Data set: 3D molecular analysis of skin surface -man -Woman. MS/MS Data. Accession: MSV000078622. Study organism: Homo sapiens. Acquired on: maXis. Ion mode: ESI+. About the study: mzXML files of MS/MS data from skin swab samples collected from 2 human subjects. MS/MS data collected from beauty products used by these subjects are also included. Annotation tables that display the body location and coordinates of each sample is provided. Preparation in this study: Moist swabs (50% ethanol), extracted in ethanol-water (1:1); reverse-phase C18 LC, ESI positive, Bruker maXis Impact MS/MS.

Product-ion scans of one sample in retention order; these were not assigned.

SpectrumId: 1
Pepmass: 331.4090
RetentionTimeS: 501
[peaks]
114.133	999
142.176	882
173.978	921
217.074	842
250.873	607
257.257	882
259.070	803
264.870	725
265.962	764
289.147	215
313.265	509
329.071	705
329.237	901
$$$$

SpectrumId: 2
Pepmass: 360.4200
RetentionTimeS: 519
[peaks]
99.959	512
158.966	410
223.015	154
226.951	999
243.047	423
249.259	192
260.108	448
263.272	551
267.268	461
277.112	474
288.737	333
341.313	525
358.202	538
358.692	307
$$$$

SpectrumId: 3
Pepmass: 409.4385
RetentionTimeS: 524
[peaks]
114.014	490
171.064	980
251.009	697
253.810	923
270.983	490
271.982	660
275.944	584
323.136	377
341.016	980
342.878	622
359.231	528
368.916	999
407.198	886
407.245	622
$$$$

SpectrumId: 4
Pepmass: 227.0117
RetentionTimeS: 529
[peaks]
90.975	625
119.018	562
140.829	875
158.092	671
158.964	999
184.090	656
185.969	562
197.117	640
214.036	469
$$$$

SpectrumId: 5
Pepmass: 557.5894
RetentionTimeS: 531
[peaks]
127.039	550
129.056	562
171.144	699
227.960	737
352.892	662
411.270	550
419.168	525
462.796	637
529.923	675
531.646	550
554.329	675
554.368	537
554.872	999
555.268	574
$$$$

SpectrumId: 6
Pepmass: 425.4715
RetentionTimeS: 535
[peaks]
135.004	548
218.925	511
258.094	438
269.860	378
272.981	317
293.726	378
331.320	280
356.912	378
360.269	438
365.271	511
382.315	487
383.327	585
423.219	999
423.939	378
$$$$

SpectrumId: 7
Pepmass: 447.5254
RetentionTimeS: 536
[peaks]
117.092	480
175.134	365
226.950	375
240.906	327
243.945	307
256.193	480
264.931	346
313.310	720
315.011	355
363.137	384
381.291	999
381.343	336
382.350	375
445.249	394
$$$$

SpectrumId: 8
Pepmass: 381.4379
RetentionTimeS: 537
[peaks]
107.971	788
128.954	613
154.159	666
226.949	456
233.843	859
243.945	631
270.753	666
294.893	999
311.139	648
323.859	859
338.343	473
379.178	701
379.252	508
379.337	526
$$$$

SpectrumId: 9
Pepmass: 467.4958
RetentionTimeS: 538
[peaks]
184.888	244
208.858	233
226.953	424
243.948	310
265.958	619
280.994	239
301.217	239
346.846	255
384.056	288
427.322	244
429.117	228
464.360	255
465.334	999
465.833	434
$$$$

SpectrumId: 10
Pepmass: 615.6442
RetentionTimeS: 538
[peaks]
256.129	232
276.738	285
317.137	298
408.966	258
429.295	245
475.266	265
539.415	251
544.891	251
584.362	324
586.348	337
596.526	357
612.035	324
613.338	999
613.414	245
$$$$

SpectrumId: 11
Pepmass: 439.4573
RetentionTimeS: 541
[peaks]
216.921	511
228.795	344
293.974	400
349.694	366
353.159	599
356.911	355
359.170	477
375.190	322
379.992	311
384.243	500
389.706	422
400.113	400
437.233	999
437.370	300
$$$$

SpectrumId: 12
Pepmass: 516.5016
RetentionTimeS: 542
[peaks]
184.890	599
245.108	699
314.997	849
320.914	799
378.899	649
430.911	732
475.400	616
484.300	749
485.294	866
485.789	732
494.339	999
513.305	616
513.409	632
514.311	666
$$$$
